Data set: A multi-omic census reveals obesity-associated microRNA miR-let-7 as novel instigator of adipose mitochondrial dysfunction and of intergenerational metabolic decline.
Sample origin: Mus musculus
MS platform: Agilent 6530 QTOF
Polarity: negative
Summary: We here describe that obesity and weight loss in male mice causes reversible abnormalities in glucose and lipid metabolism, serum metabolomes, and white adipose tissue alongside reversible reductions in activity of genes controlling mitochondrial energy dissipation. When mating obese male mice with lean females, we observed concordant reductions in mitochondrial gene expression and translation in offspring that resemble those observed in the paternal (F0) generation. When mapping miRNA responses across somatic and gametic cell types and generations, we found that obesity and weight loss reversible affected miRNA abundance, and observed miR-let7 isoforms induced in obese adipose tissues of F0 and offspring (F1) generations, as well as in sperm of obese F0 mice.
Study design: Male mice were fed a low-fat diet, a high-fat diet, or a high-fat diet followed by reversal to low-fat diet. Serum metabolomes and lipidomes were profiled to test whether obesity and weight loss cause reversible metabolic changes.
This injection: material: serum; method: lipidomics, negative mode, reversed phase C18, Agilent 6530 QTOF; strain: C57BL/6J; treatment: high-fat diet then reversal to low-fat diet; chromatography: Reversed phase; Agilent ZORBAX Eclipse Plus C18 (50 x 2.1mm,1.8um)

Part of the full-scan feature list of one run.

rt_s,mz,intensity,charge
425,319.229,1.3e3,-
426,702.585,1.4e3,-
426,701.528,1.6e3,-
426,321.001,1.2e3,-
427,860.579,2.5e3,1
427,489.282,1.8e3,-
427,745.548,1.1e3,-
427,838.594,1.5e3,1
427,155.028,1.1e3,-
428,195.085,1.5e3,-
428,828.614,1.9e3,-
428,269.088,1.8e3,-
428,829.607,1.4e3,-
428,280.981,1.2e3,-
429,681.620,2.8e3,-
429,684.612,1.7e3,1
429,225.017,1.3e3,-
429,134.046,1.3e3,-
429,840.591,1.2e3,-
429,717.593,1.2e3,-
429,220.997,1.2e3,-
429,718.591,1.2e3,-
429,740.640,1.1e3,-
429,794.612,1.9e3,1
429,880.663,1.9e3,-
429,716.595,1.7e3,-
429,1050.604,1.2e3,1
430,376.101,2.1e3,-
430,1026.597,1.8e3,1
430,337.231,1.5e3,-
430,423.147,1.3e3,-
430,113.071,2.5e3,-
431,421.156,2.3e3,-
431,944.605,1.7e3,1
431,624.589,1.1e3,-
431,217.122,2.3e3,-
431,233.030,1.3e3,-
431,297.083,1.2e3,-
432,155.001,2.1e3,-
432,910.656,1.7e3,-
432,638.571,1.6e3,1
432,690.593,1.2e3,1
432,171.097,1.1e3,-
432,785.669,1.4e3,-
432,401.132,1.3e3,-
432,269.092,1.3e3,-
432,158.937,1.1e3,-
432,613.003,1.1e3,-
432,682.604,2.6e3,-
432,311.171,1.5e3,-
432,288.025,1.1e3,-
433,174.002,1.5e3,-
433,101.018,1.5e3,-
433,968.648,1.4e3,-
433,403.004,1.4e3,-
433,221.002,1.6e3,-
433,700.589,1.3e3,-
433,401.137,1.2e3,-
433,764.597,1.1e3,-
434,280.978,1.2e3,-
434,197.962,1.4e3,-
434,464.015,1.4e3,-
434,195.085,1.2e3,-
434,203.030,1.2e3,-
435,409.403,1.3e3,-
435,219.004,1.2e3,-
435,710.627,2.2e3,1
435,572.430,1.7e3,-
435,337.230,1.5e3,-
436,352.214,1.2e3,-
436,454.117,1.2e3,-
436,171.100,1.2e3,-
436,269.245,1.2e3,-
437,664.589,2.4e3,1
437,849.660,1.1e3,1
437,1201.721,1.2e3,-
438,1119.715,1.9e3,1
438,219.008,1.5e3,-
438,698.547,1.4e3,-
438,375.177,1.3e3,-
438,155.028,1.3e3,-
438,1031.698,1.2e3,1
438,1037.712,3.0e3,1
438,912.671,1.7e3,-
439,886.697,3.5e3,1
439,916.709,1.7e3,1
439,297.081,1.1e3,-
439,878.670,1.9e3,1
439,155.000,1.8e3,-
439,957.689,1.6e3,1
439,288.025,1.3e3,-
439,220.999,1.2e3,-
440,697.545,3.0e3,-
440,287.993,1.6e3,-
440,352.210,1.3e3,-
440,311.168,1.3e3,-
440,888.705,2.2e3,1
440,942.685,2.0e3,1
440,376.105,1.7e3,-
440,970.711,1.5e3,1
441,864.663,2.0e3,1
441,401.139,1.3e3,-
441,882.708,1.1e3,-
441,830.695,1.8e3,-
441,423.145,1.4e3,-
441,482.150,1.4e3,-
442,423.135,1.2e3,-
442,179.056,1.9e3,-
442,956.977,1.5e3,-
442,861.668,1.1e3,-
443,737.593,1.3e3,-
443,466.308,1.1e3,-
443,826.676,3.6e3,-
443,174.002,1.8e3,-
443,297.085,1.3e3,-
443,288.018,1.3e3,-
444,269.089,1.8e3,-
444,447.033,1.2e3,-
444,401.134,1.1e3,-
444,341.111,2.3e3,-
444,695.001,1.2e3,-
445,827.679,1.9e3,-
445,179.059,1.2e3,-
445,756.592,1.2e3,-
445,301.005,1.2e3,-
446,283.033,2.2e3,-
446,375.179,1.2e3,-
446,253.034,1.2e3,-
447,100.999,1.8e3,-
447,101.017,1.4e3,-
447,751.007,1.2e3,-
447,520.913,2.2e3,-
447,101.003,2.1e3,-
447,792.857,1.8e3,-
447,113.989,1.8e3,-
447,798.590,1.3e3,1
448,805.986,2.4e3,-
448,233.031,1.8e3,-
448,983.007,1.7e3,-
448,656.882,1.5e3,-
448,440.998,1.2e3,-
448,352.213,1.2e3,-
449,695.635,1.6e3,-
449,138.019,1.4e3,-
449,202.030,1.3e3,-
449,730.614,1.2e3,1
449,288.014,1.2e3,-
449,684.608,1.7e3,-
449,195.083,1.3e3,-
449,729.639,1.2e3,-
450,221.000,1.5e3,-
450,722.568,1.2e3,-
450,644.592,3.5e3,1
450,734.622,1.7e3,1
450,223.179,1.2e3,-
451,690.606,1.4e3,1
451,253.033,1.2e3,-
452,669.616,2.1e3,-
452,353.203,1.8e3,-
452,241.217,1.2e3,-
452,754.653,2.5e3,-
452,784.656,1.7e3,-
453,642.558,3.4e3,1
453,155.006,2.0e3,-
453,696.627,1.3e3,-
453,606.580,1.5e3,1
454,824.608,2.0e3,1
454,720.578,1.6e3,-
454,470.031,1.4e3,-
454,755.656,1.4e3,-
454,179.059,1.3e3,-
454,785.657,1.1e3,-
454,724.990,1.1e3,-
455,217.121,2.4e3,-
455,280.977,1.3e3,-
455,203.024,1.3e3,-
455,297.083,1.1e3,-
455,382.013,1.4e3,-
455,365.030,1.3e3,-
456,335.034,1.5e3,-
456,423.420,2.6e3,1
456,155.000,2.1e3,-
456,253.033,1.4e3,-
456,288.017,1.4e3,-
456,98.940,1.3e3,-
457,197.049,2.2e3,-
457,223.140,2.1e3,-
457,421.160,1.8e3,-
457,362.981,1.5e3,-
457,722.622,1.1e3,-
457,695.607,2.0e3,-
457,632.596,1.6e3,1
457,695.006,1.2e3,-
457,447.032,1.2e3,-
458,856.687,2.8e3,-
458,808.629,2.4e3,1
458,746.594,2.1e3,1
458,809.626,1.3e3,-
458,353.207,1.2e3,-
459,893.687,1.8e3,1
